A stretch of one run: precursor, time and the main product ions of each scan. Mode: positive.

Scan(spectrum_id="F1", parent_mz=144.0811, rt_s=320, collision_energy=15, ions=[(101.0422, 58), (102.0141, 54), (117.0560, 69), (128.0504, 65), (131.0574, 100)])

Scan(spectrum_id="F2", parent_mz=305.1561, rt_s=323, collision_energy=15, ions=[(120.0818, 1), (131.0420, 1), (135.0932, 1), (159.8937, 1), (164.0313, 1), (167.0830, 1), (170.0180, 1), (184.0937, 1), (192.9796, 1), (194.2183, 1), (200.1152, 1), (204.8329, 1), (209.8724, 2), (209.8807, 1), (210.8514, 1), (227.8818, 1), (232.8496, 1), (233.8581, 1), (250.8470, 1), (250.8978, 1), (280.7015, 1), (305.1561, 100)])

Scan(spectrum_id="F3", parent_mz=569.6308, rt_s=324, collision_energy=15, ions=[(110.0708, 44), (120.0819, 100), (127.0881, 53), (129.1016, 70), (130.0491, 45), (136.0748, 47), (179.0655, 49), (213.1235, 54), (225.1702, 46), (248.9947, 45), (286.1412, 43), (350.6743, 47), (392.6738, 66), (452.2307, 46), (486.1557, 44), (511.5832, 42), (519.2759, 45), (541.7051, 42), (554.2987, 46), (556.5270, 46), (560.7480, 57), (567.3131, 51)])

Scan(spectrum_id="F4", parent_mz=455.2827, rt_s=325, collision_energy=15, ions=[(115.0836, 65), (120.0842, 38), (129.1033, 100), (130.0844, 43), (139.0865, 36), (140.0159, 61), (147.1140, 41), (164.9252, 39), (174.0148, 37), (190.0880, 38), (198.0658, 52), (203.9809, 43), (207.1259, 43), (231.1321, 46), (293.1561, 36), (311.0719, 36), (329.1877, 41), (330.0727, 41), (340.4125, 42), (352.2037, 41), (381.6881, 44), (396.0938, 48)])

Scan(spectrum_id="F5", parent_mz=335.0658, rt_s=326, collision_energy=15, ions=[(110.0723, 9), (137.0035, 9), (152.0309, 20), (154.9958, 12), (171.8579, 10), (172.1086, 11), (178.9679, 13), (189.8672, 12), (204.0083, 59), (205.0087, 11), (206.0253, 26), (214.8633, 9), (225.1429, 14), (245.0763, 10), (247.0481, 27), (247.0571, 9), (248.0352, 100), (249.0387, 14), (270.1936, 9), (293.0592, 34), (335.0632, 80), (335.0698, 25)])

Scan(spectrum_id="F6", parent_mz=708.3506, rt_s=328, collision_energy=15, ions=[(129.1039, 33), (196.0710, 22), (408.7615, 22), (430.8884, 20), (510.7612, 25), (520.0789, 19), (578.7545, 25), (596.8493, 27), (642.3062, 19), (643.3392, 22), (644.0925, 32), (651.9939, 44), (652.3484, 20), (663.9692, 26), (672.3256, 22), (683.2371, 22), (686.3005, 20), (686.8556, 21), (694.0674, 31), (704.0901, 34), (704.3523, 21), (708.3513, 100)])

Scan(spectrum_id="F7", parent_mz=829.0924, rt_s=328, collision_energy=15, ions=[(240.1347, 42), (483.0673, 100), (571.3004, 38), (585.3086, 34), (634.7547, 36), (659.3245, 46), (692.7824, 35), (697.2764, 38), (720.0688, 36), (737.7283, 44), (758.2587, 43), (758.3705, 37), (758.4614, 54), (762.3692, 48), (771.6742, 46), (785.3958, 41), (793.6464, 37), (794.3928, 41), (821.8766, 50), (826.7623, 45), (829.0880, 78), (829.1028, 35)])

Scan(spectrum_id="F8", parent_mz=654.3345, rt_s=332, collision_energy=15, ions=[(129.1019, 63), (187.1445, 28), (214.1198, 29), (223.1090, 44), (276.0640, 27), (306.0303, 22), (324.1547, 33), (457.2689, 24), (480.7433, 24), (496.2044, 29), (539.2394, 29), (563.3042, 25), (571.2973, 43), (585.3010, 28), (585.8107, 36), (608.2436, 33), (608.8171, 25), (622.7524, 32), (636.2486, 25), (639.9913, 33), (652.5172, 28), (654.3327, 100)])

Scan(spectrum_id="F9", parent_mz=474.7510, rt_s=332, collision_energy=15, ions=[(110.0617, 81), (110.0730, 61), (120.0821, 100), (129.1041, 87), (138.0729, 60), (219.8546, 57), (283.1130, 94), (287.1099, 71), (295.1170, 82), (308.0927, 70), (314.1650, 67), (323.0924, 71), (342.6823, 60), (356.3928, 59), (363.6548, 60), (379.1812, 59), (401.1476, 59), (407.2038, 57), (418.1656, 61), (422.4457, 83), (455.7696, 81), (466.9967, 82)])

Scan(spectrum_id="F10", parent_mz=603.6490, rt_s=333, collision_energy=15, ions=[(147.0908, 43), (212.0999, 36), (235.1199, 62), (242.0238, 51), (242.0699, 36), (388.0280, 45), (391.2332, 34), (393.7108, 36), (394.9726, 36), (427.1905, 41), (473.0136, 36), (474.2207, 39), (485.2445, 61), (530.2930, 35), (538.6260, 36), (546.2166, 48), (559.2631, 35), (560.2447, 39), (568.2299, 43), (571.8220, 73), (578.2173, 37), (591.2725, 100)])

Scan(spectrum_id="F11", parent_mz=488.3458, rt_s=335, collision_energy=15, ions=[(151.0849, 5), (417.2722, 100), (418.2775, 23), (419.2838, 5), (488.3456, 29)])

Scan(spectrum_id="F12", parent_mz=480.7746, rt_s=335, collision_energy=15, ions=[(120.0811, 65), (129.1022, 94), (136.0750, 51), (140.0707, 59), (160.0339, 41), (162.0945, 38), (214.0074, 53), (222.1230, 39), (280.0495, 39), (280.1625, 42), (295.0965, 97), (296.1739, 56), (301.3714, 38), (307.0545, 46), (312.1917, 62), (313.0674, 49), (324.1295, 38), (335.1340, 43), (399.2360, 49), (439.2808, 42), (461.7591, 100), (480.7816, 87)])

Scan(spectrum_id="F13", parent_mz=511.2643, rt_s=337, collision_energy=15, ions=[(110.0726, 84), (112.0416, 43), (115.0891, 72), (120.0799, 53), (195.1109, 50), (199.1043, 61), (221.0927, 43), (277.1415, 38), (304.1714, 43), (347.8521, 51), (387.9347, 36), (423.1518, 49), (442.1661, 38), (454.2147, 37), (471.2389, 75), (473.6510, 49), (479.5031, 38), (484.2591, 46), (488.9261, 38), (493.2395, 46), (500.2593, 100), (501.2536, 37)])

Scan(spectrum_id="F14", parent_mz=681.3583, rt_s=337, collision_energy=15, ions=[(129.1038, 27), (376.8722, 25), (419.2585, 24), (487.9949, 26), (582.9058, 27), (613.6530, 28), (625.3194, 34), (626.9851, 25), (632.2687, 25), (637.7428, 30), (646.9492, 29), (646.9823, 30), (647.2423, 24), (651.6425, 27), (659.7977, 46), (661.5245, 42), (665.2364, 31), (668.8118, 25), (675.6694, 26), (676.0101, 55), (676.3493, 29), (681.3546, 100)])

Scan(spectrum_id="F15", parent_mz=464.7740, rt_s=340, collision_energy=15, ions=[(102.0556, 42), (110.0708, 75), (129.1030, 100), (144.0689, 32), (155.9027, 40), (162.0781, 36), (193.0525, 33), (196.0300, 32), (196.1455, 32), (206.0704, 48), (230.1133, 34), (236.0723, 32), (237.0101, 33), (252.0696, 73), (346.1280, 38), (361.3275, 32), (365.2578, 35), (365.7298, 42), (369.2167, 68), (398.1926, 42), (431.1923, 40), (431.2630, 48)])

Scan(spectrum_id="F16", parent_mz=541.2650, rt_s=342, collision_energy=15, ions=[(110.0706, 85), (115.0840, 29), (129.1021, 60), (138.0549, 34), (141.1028, 44), (155.1180, 56), (185.0365, 27), (186.1056, 32), (304.1716, 42), (309.1503, 38), (341.1755, 42), (341.1832, 41), (341.6879, 33), (356.1949, 33), (437.2084, 33), (453.2225, 29), (458.2426, 32), (464.2529, 30), (475.7172, 32), (492.2586, 28), (505.7443, 54), (541.2573, 100)])

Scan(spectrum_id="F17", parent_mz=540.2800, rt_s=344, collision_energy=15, ions=[(126.0570, 27), (129.1024, 38), (141.1026, 40), (155.1167, 36), (191.1200, 29), (199.0726, 32), (204.0632, 30), (226.1557, 39), (268.1465, 31), (282.1247, 26), (341.1838, 100), (341.6844, 71), (403.6810, 26), (412.7062, 37), (418.2119, 39), (439.7064, 27), (466.7202, 37), (468.2625, 36), (469.2847, 40), (487.2511, 39), (509.4529, 29), (515.7767, 26)])

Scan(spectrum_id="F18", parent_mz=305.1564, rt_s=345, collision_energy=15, ions=[(113.0369, 1), (116.0163, 1), (130.0524, 2), (131.9942, 1), (144.1056, 1), (156.0635, 1), (164.9378, 1), (170.0244, 1), (172.8636, 1), (177.0330, 2), (185.0383, 1), (196.0674, 1), (201.1214, 1), (210.0857, 1), (212.8742, 1), (221.8537, 1), (227.8823, 1), (227.8905, 1), (233.1392, 1), (243.9603, 1), (271.8452, 1), (305.1564, 100)])

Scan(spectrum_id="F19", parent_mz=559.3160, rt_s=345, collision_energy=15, ions=[(102.0539, 35), (110.0714, 42), (123.0425, 29), (129.1041, 34), (155.0781, 29), (158.0914, 28), (181.0954, 35), (195.0742, 35), (197.1003, 29), (215.1397, 29), (217.1342, 35), (220.1488, 36), (391.6620, 29), (420.1877, 30), (448.7582, 34), (458.2801, 34), (475.2008, 28), (505.8915, 48), (525.7965, 60), (530.2223, 31), (540.2560, 30), (559.3132, 100)])

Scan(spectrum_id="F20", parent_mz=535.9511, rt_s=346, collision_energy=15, ions=[(101.0719, 39), (110.0705, 73), (129.1033, 100), (140.9574, 53), (141.0998, 40), (249.1569, 42), (258.1227, 60), (278.0715, 48), (292.1627, 41), (329.1488, 43), (332.7818, 42), (341.1789, 82), (365.1432, 45), (382.2332, 55), (386.3550, 42), (491.9397, 42), (492.1833, 40), (496.1382, 42), (498.7021, 52), (518.2529, 65), (520.6224, 46), (524.2509, 41)])

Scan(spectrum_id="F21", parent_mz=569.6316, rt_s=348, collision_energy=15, ions=[(129.1013, 70), (136.0753, 52), (169.0980, 50), (175.0730, 48), (322.2013, 55), (327.6965, 52), (344.1604, 64), (371.7185, 53), (371.7307, 100), (389.7473, 69), (428.2248, 47), (469.2506, 58), (489.1588, 46), (500.8080, 50), (515.7894, 55), (517.7699, 47), (543.9705, 44), (548.7941, 79), (555.7612, 45), (558.2935, 97), (564.6372, 49), (569.6288, 94)])

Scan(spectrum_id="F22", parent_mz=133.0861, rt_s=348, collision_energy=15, ions=[(106.0655, 100), (110.2614, 81), (115.0559, 100)])

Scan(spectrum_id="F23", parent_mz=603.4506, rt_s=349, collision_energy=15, ions=[(102.0569, 38), (129.1036, 100), (136.0617, 32), (195.1065, 72), (250.1277, 33), (278.1447, 42), (318.9418, 35), (323.6663, 38), (409.0829, 38), (506.5671, 48), (547.2480, 61), (551.7578, 40), (555.8268, 36), (558.2261, 33), (569.1470, 44), (570.8357, 34), (576.0419, 44), (585.7134, 39), (590.2610, 36), (597.7362, 35), (598.2692, 40), (599.8335, 74)])

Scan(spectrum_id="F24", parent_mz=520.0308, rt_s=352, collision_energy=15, ions=[(120.0804, 51), (126.0584, 33), (129.1022, 100), (152.0316, 48), (156.0774, 34), (171.8594, 60), (183.1233, 35), (272.0885, 84), (315.1802, 33), (322.1990, 33), (330.1836, 59), (349.0406, 37), (359.2063, 33), (410.2464, 36), (445.7081, 37), (478.1520, 40), (479.9411, 37), (491.2837, 34), (492.7958, 35), (506.2386, 47), (513.2488, 71), (516.0196, 43)])

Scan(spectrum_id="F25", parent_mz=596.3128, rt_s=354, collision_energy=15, ions=[(110.0692, 38), (129.1047, 43), (187.1076, 35), (190.0822, 35), (341.1231, 40), (364.0630, 48), (413.6522, 53), (441.7141, 43), (446.2296, 45), (453.1492, 41), (464.6769, 36), (513.3168, 63), (537.9161, 66), (543.5279, 48), (555.0589, 53), (572.7966, 38), (573.6938, 37), (584.7815, 57), (586.2789, 38), (587.2692, 47), (593.2351, 36), (594.8065, 100)])

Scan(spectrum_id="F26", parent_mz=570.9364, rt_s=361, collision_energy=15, ions=[(115.0880, 51), (126.0547, 41), (129.1017, 100), (131.0424, 39), (155.1217, 39), (187.1084, 61), (222.1221, 82), (225.1689, 38), (305.1591, 40), (343.3357, 38), (384.1937, 52), (400.7007, 42), (403.3932, 40), (418.1092, 41), (435.1541, 49), (435.8976, 43), (482.2523, 44), (504.2644, 48), (532.6428, 94), (536.7424, 67), (537.5975, 42), (564.3086, 44)])

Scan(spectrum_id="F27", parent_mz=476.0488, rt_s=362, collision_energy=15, ions=[(130.0519, 44), (136.0795, 79), (145.0820, 46), (169.1348, 64), (175.0643, 43), (192.1097, 50), (195.0759, 54), (220.0881, 44), (227.9693, 58), (229.1031, 100), (232.1032, 44), (298.1549, 50), (301.1165, 63), (311.1115, 60), (317.6762, 62), (328.6595, 45), (334.1793, 43), (359.0139, 45), (374.2914, 46), (374.3779, 43), (411.1841, 49), (472.2357, 44)])

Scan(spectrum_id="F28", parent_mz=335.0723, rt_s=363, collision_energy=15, ions=[(128.8780, 57), (137.0885, 37), (142.0092, 44), (146.1637, 38), (147.0463, 31), (152.9073, 34), (153.0033, 40), (166.0378, 43), (171.8556, 51), (175.0860, 31), (176.9854, 38), (180.9736, 35), (186.0652, 32), (207.0002, 38), (209.0869, 34), (213.0942, 44), (224.9118, 60), (233.8580, 35), (244.0091, 51), (281.2005, 100), (293.0414, 41), (295.9920, 38)])

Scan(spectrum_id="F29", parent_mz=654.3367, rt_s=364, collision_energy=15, ions=[(103.1051, 76), (129.1021, 98), (171.0755, 55), (191.0795, 50), (376.2076, 65), (386.1083, 50), (423.2410, 58), (504.2376, 57), (504.7459, 57), (558.6294, 65), (569.2641, 57), (571.3105, 74), (593.6876, 53), (594.2310, 50), (598.9300, 81), (614.3041, 51), (618.7303, 68), (635.4436, 58), (640.8210, 54), (645.7978, 57), (648.4576, 100), (652.7432, 68)])

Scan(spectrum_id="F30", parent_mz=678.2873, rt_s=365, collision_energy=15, ions=[(147.0914, 100), (148.0963, 13), (195.1138, 7), (340.6538, 7), (359.0979, 12), (359.1074, 11), (457.2246, 20), (488.9453, 9), (494.1929, 7), (610.5343, 8), (613.4188, 7), (628.3296, 6), (641.2401, 7), (646.8336, 7), (650.3109, 9), (663.2875, 7), (665.2817, 10), (668.3611, 8), (670.3057, 8), (675.0629, 9), (676.3372, 7), (678.2875, 12)])

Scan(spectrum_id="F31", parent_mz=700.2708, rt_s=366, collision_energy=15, ions=[(296.1588, 45), (385.0451, 39), (385.0562, 100), (519.5526, 38), (567.2479, 36), (600.4238, 37), (611.2695, 32), (612.2930, 31), (614.6754, 39), (642.3358, 32), (649.7370, 43), (655.2358, 35), (657.7393, 67), (657.7535, 85), (658.2457, 73), (658.2594, 42), (679.2883, 39), (684.6393, 44), (694.8148, 41), (697.5367, 37), (697.8543, 49), (700.2772, 48)])

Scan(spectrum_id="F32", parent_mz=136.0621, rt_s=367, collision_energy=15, ions=[(105.9755, 42), (113.2090, 39), (119.0363, 100), (119.2498, 58)])

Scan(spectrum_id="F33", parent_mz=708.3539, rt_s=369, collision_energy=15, ions=[(129.1040, 100), (185.0778, 30), (211.1138, 32), (240.1342, 26), (244.2132, 31), (326.7412, 26), (473.3239, 35), (526.8491, 30), (558.8864, 30), (571.3176, 28), (586.3090, 47), (596.0962, 30), (606.5208, 27), (625.2158, 29), (667.2910, 28), (672.8804, 28), (676.5522, 29), (682.0281, 34), (696.0347, 27), (699.8590, 31), (706.8377, 53), (708.3526, 67)])

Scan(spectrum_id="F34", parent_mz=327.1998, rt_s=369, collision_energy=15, ions=[(112.0879, 47), (136.0568, 59), (153.0638, 42), (171.1213, 47), (207.1156, 58), (208.1303, 72), (209.8689, 100), (212.1175, 41), (219.9731, 42), (223.1413, 39), (224.1319, 47), (252.0270, 59), (257.1300, 74), (259.1411, 57), (260.9482, 59), (262.8548, 41), (270.8075, 46), (282.7845, 77), (283.0773, 51), (287.8443, 58), (298.9850, 41), (308.0890, 41)])

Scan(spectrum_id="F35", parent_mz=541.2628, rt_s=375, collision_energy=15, ions=[(110.0725, 56), (129.0983, 80), (129.1041, 100), (136.0629, 52), (136.0758, 66), (164.0789, 43), (170.0887, 41), (319.0057, 50), (329.8297, 38), (330.1722, 40), (334.2047, 43), (374.9881, 70), (394.2564, 58), (466.1039, 61), (477.2137, 83), (477.2355, 44), (479.2277, 43), (479.8961, 50), (484.2690, 53), (488.9211, 43), (529.3028, 49), (537.5490, 86)])

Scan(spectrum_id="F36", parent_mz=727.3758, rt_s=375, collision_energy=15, ions=[(216.1071, 57), (285.1955, 61), (407.4806, 51), (472.4678, 60), (521.7766, 65), (568.3037, 78), (603.7707, 50), (618.6995, 60), (638.3596, 58), (645.2768, 61), (655.3481, 100), (665.3128, 51), (688.3317, 58), (690.7843, 61), (698.0161, 70), (703.3613, 64), (707.2809, 70), (711.7652, 50), (716.3236, 54), (721.9198, 54), (725.8030, 50), (727.3776, 50)])

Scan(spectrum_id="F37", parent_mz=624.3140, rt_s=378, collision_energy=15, ions=[(116.0708, 72), (126.9527, 64), (155.0822, 51), (200.1178, 46), (286.0534, 55), (341.1599, 60), (382.1266, 65), (433.1834, 55), (435.3615, 61), (474.1494, 60), (490.7044, 46), (549.3938, 46), (569.7786, 79), (573.8474, 75), (581.6367, 49), (591.0239, 52), (602.3566, 65), (606.6865, 53), (609.3395, 69), (611.2782, 59), (617.0911, 100), (621.1841, 45)])

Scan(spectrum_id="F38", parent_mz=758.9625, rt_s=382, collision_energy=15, ions=[(129.1042, 33), (227.0659, 28), (513.7054, 24), (531.2892, 26), (558.4163, 26), (612.0732, 26), (620.4538, 26), (661.7697, 31), (663.9570, 36), (695.5008, 41), (726.8346, 45), (733.6240, 26), (737.3240, 29), (741.8465, 25), (744.0041, 30), (744.8630, 36), (751.3754, 27), (752.3388, 29), (753.7633, 27), (755.3715, 29), (756.5343, 28), (757.3542, 100)])

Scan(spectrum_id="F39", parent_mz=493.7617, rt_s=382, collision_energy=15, ions=[(100.0754, 26), (110.0718, 46), (120.0816, 100), (129.1011, 26), (136.0627, 68), (184.0739, 20), (207.0808, 31), (235.1227, 28), (268.1376, 25), (293.0985, 29), (340.8215, 27), (356.1803, 22), (361.0000, 26), (368.1372, 26), (369.2303, 20), (376.1331, 25), (402.6543, 27), (405.1888, 22), (427.2351, 21), (431.8383, 24), (437.1505, 20), (451.1916, 20)])

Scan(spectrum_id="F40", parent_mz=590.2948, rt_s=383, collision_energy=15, ions=[(110.0736, 45), (120.0799, 75), (129.1034, 54), (136.0761, 100), (220.7923, 24), (231.0484, 24), (327.6722, 31), (332.7344, 35), (336.9497, 40), (353.1526, 34), (357.6990, 58), (358.6852, 28), (379.1386, 26), (397.9275, 25), (409.2192, 64), (485.1851, 28), (517.9582, 27), (542.6490, 26), (547.6228, 33), (561.2727, 28), (576.9301, 26), (590.3013, 62)])

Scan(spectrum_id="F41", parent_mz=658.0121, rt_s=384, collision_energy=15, ions=[(129.0997, 55), (149.1061, 58), (170.8285, 56), (185.0916, 100), (212.1625, 55), (247.1207, 49), (289.1065, 48), (293.1298, 65), (354.1624, 99), (505.2823, 55), (517.1878, 57), (552.1755, 48), (577.6046, 50), (613.2904, 47), (616.7908, 58), (619.3020, 53), (620.7357, 55), (621.1660, 52), (623.4894, 66), (647.3038, 47), (651.9832, 61), (652.9999, 61)])

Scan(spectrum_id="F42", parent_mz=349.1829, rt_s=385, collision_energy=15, ions=[(136.0628, 1), (349.1821, 100)])

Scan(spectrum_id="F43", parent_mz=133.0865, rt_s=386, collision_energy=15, ions=[(117.0695, 100), (118.0509, 97)])

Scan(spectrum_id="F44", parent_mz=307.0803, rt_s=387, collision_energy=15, ions=[(121.0683, 7), (122.0423, 8), (122.0708, 7), (129.1017, 8), (130.0502, 10), (144.0794, 7), (172.1108, 9), (175.1187, 12), (192.8724, 7), (193.0788, 9), (205.0413, 8), (208.8816, 10), (209.8739, 100), (210.8763, 7), (210.8843, 12), (211.8772, 7), (212.8618, 7), (227.8783, 14), (227.8862, 17), (245.1202, 9), (248.9073, 8), (251.9026, 11)])

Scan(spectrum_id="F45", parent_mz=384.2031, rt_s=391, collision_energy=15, ions=[(110.0725, 72), (112.0884, 96), (117.0695, 100), (144.0807, 51), (158.0935, 48), (163.1230, 48), (172.1114, 56), (185.0945, 54), (190.0953, 49), (197.0370, 48), (197.1271, 51), (211.1615, 48), (239.1564, 92), (246.1305, 49), (253.1634, 52), (256.8498, 85), (308.1121, 54), (316.9300, 62), (364.1990, 55), (365.1302, 57), (372.2372, 57), (376.7881, 57)])

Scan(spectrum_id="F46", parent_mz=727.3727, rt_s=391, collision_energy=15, ions=[(110.0712, 29), (377.1785, 35), (441.7094, 25), (511.2163, 25), (559.9789, 30), (561.9437, 27), (596.6702, 28), (654.2504, 28), (655.3538, 36), (655.6890, 100), (655.8727, 27), (656.3650, 37), (670.9716, 30), (673.8617, 27), (679.6490, 27), (700.6050, 36), (702.7012, 36), (718.0046, 29), (718.3129, 26), (721.0068, 32), (722.6898, 28), (727.3627, 31)])

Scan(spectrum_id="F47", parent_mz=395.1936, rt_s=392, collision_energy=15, ions=[(119.0516, 60), (120.0819, 97), (129.1029, 57), (147.0128, 63), (166.0952, 66), (192.0658, 100), (195.0063, 71), (204.0217, 80), (217.0093, 58), (248.1163, 88), (249.1385, 85), (250.1498, 89), (261.0596, 63), (280.8582, 58), (294.2801, 68), (305.0023, 78), (349.1833, 95), (350.1960, 71), (351.1293, 65), (360.1935, 65), (360.6529, 62), (377.7306, 63)])

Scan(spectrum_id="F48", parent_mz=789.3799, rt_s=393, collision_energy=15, ions=[(129.0995, 15), (129.1048, 16), (137.0676, 15), (143.1214, 19), (462.2731, 16), (571.9390, 27), (607.3217, 15), (617.3090, 16), (708.2711, 13), (711.2882, 13), (715.3434, 20), (727.3383, 25), (737.3397, 17), (745.3613, 39), (746.3616, 19), (748.2784, 16), (752.2803, 19), (755.2551, 15), (780.3799, 15), (781.8000, 17), (789.3682, 81), (789.3862, 100)])

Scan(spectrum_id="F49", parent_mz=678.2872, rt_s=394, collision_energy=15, ions=[(147.0925, 100), (148.0949, 9), (359.1006, 14), (456.7279, 5), (457.2157, 6), (457.2303, 4), (598.7092, 6), (635.7768, 7), (678.2772, 9)])

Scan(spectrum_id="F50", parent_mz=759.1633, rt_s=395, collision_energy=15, ions=[(129.1008, 81), (288.1164, 84), (312.1527, 68), (429.8956, 73), (456.9832, 82), (479.7434, 95), (551.9868, 73), (575.5807, 84), (601.7700, 67), (609.1704, 67), (651.2573, 100), (652.5646, 75), (656.3082, 70), (686.1148, 77), (694.0807, 85), (699.3668, 79), (738.8602, 67), (740.9421, 71), (743.7573, 85), (747.5327, 94), (748.6649, 72), (749.3632, 70)])

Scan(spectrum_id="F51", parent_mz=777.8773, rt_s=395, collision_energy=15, ions=[(129.1040, 93), (133.0583, 85), (159.0787, 100), (167.1485, 80), (197.1315, 86), (316.1092, 93), (316.1149, 85), (343.2027, 88), (429.1457, 81), (565.2812, 84), (597.2231, 90), (667.5378, 80), (718.3073, 84), (718.5187, 93), (751.9904, 87), (752.6387, 76), (756.8707, 94), (765.0444, 76), (766.3010, 79), (768.6389, 97), (772.0026, 92), (777.8791, 76)])

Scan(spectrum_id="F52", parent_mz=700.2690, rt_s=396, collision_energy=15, ions=[(185.0920, 85), (283.1405, 42), (331.8263, 40), (385.0500, 45), (398.2023, 36), (466.9396, 38), (508.2188, 38), (528.1871, 36), (586.2084, 40), (589.2827, 58), (614.8015, 57), (645.2599, 38), (655.9435, 38), (657.7628, 52), (658.2447, 67), (658.2571, 40), (658.7467, 100), (661.0956, 42), (667.3382, 38), (694.5732, 49), (696.7545, 42), (700.2675, 90)])

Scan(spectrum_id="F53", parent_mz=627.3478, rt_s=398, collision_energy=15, ions=[(447.7592, 5), (508.6167, 5), (525.8093, 21), (530.9578, 5), (569.6585, 7), (574.3192, 5), (574.8077, 10), (574.8184, 10), (575.3201, 8), (579.1262, 5), (583.3243, 14), (583.3320, 6), (583.8173, 5), (605.3353, 43), (605.8076, 11), (605.8365, 36), (606.3292, 6), (606.3415, 5), (607.8373, 6), (618.8377, 5), (619.3484, 5), (627.3470, 100)])

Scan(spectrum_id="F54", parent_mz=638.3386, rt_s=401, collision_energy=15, ions=[(128.0824, 23), (129.1021, 23), (153.0652, 23), (205.1090, 20), (233.0807, 29), (298.1382, 23), (407.1817, 21), (534.9267, 34), (538.2462, 20), (556.4719, 29), (575.2751, 22), (589.4245, 30), (593.0594, 20), (594.3060, 61), (594.3197, 100), (594.8121, 34), (594.9306, 23), (601.3146, 30), (605.3279, 26), (606.9399, 30), (616.3258, 32), (623.7629, 22)])

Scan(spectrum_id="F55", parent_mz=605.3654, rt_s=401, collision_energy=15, ions=[(120.0819, 93), (136.0605, 72), (154.0307, 79), (199.0732, 73), (270.1219, 67), (272.1310, 91), (371.3919, 82), (402.2335, 64), (430.6859, 71), (527.6630, 67), (537.2508, 90), (539.7973, 73), (543.3876, 73), (550.2290, 100), (565.2278, 72), (565.2668, 69), (579.5945, 87), (591.3629, 72), (596.2312, 85), (597.3132, 64), (601.3007, 76), (603.5968, 86)])

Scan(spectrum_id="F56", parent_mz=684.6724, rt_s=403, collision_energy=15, ions=[(110.0707, 20), (208.1091, 49), (213.1227, 16), (227.1071, 21), (250.1175, 24), (459.4982, 16), (503.2919, 16), (511.3141, 26), (511.3299, 21), (552.2722, 16), (609.6302, 15), (646.0170, 100), (646.3324, 19), (646.3495, 57), (646.6892, 33), (652.0100, 18), (671.6791, 20), (678.3439, 16), (678.6495, 20), (679.1885, 22), (684.6703, 67), (684.6817, 19)])

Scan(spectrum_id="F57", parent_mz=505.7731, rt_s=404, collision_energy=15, ions=[(110.0714, 99), (120.0816, 57), (129.1029, 100), (136.0745, 68), (153.1023, 45), (199.0698, 43), (284.1761, 43), (290.1570, 61), (293.0982, 41), (304.1302, 76), (307.1532, 70), (323.1388, 41), (366.0995, 70), (368.1837, 43), (374.1941, 43), (393.7879, 42), (401.7153, 54), (449.2319, 67), (450.2340, 54), (500.2117, 42), (503.4893, 47), (504.2692, 40)])

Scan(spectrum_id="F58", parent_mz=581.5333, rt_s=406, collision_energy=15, ions=[(110.0700, 100), (111.0755, 43), (139.0879, 45), (167.0841, 45), (207.1615, 37), (218.9727, 43), (230.1170, 39), (342.1326, 50), (429.1272, 37), (439.9727, 75), (450.8919, 40), (516.6208, 39), (519.3607, 39), (522.8110, 38), (527.6340, 51), (531.5104, 49), (534.2118, 40), (550.7449, 54), (551.9891, 42), (577.2904, 45), (577.6281, 42), (578.4816, 66)])

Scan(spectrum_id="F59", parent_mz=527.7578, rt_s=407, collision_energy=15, ions=[(110.0726, 71), (129.1042, 100), (157.1055, 75), (209.0943, 51), (211.0357, 69), (212.1053, 48), (228.1275, 55), (254.1877, 52), (271.1296, 67), (278.0709, 54), (312.0557, 71), (343.1360, 67), (359.1188, 49), (396.1202, 53), (419.2449, 60), (441.7357, 53), (482.6973, 51), (483.3116, 75), (501.2818, 48), (519.2374, 55), (521.5630, 60), (527.7534, 81)])

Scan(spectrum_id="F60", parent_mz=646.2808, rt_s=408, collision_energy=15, ions=[(110.0707, 63), (115.0856, 49), (136.0388, 59), (136.0757, 55), (286.1714, 53), (352.2069, 49), (353.2227, 53), (390.1802, 48), (428.1525, 53), (469.1996, 51), (475.2099, 51), (504.7039, 46), (505.7485, 69), (589.0002, 48), (603.5531, 59), (617.8170, 60), (624.2653, 58), (624.9644, 67), (625.3106, 65), (637.7935, 53), (644.5769, 59), (646.2884, 100)])

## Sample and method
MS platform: Waters SYNAPT G2-S
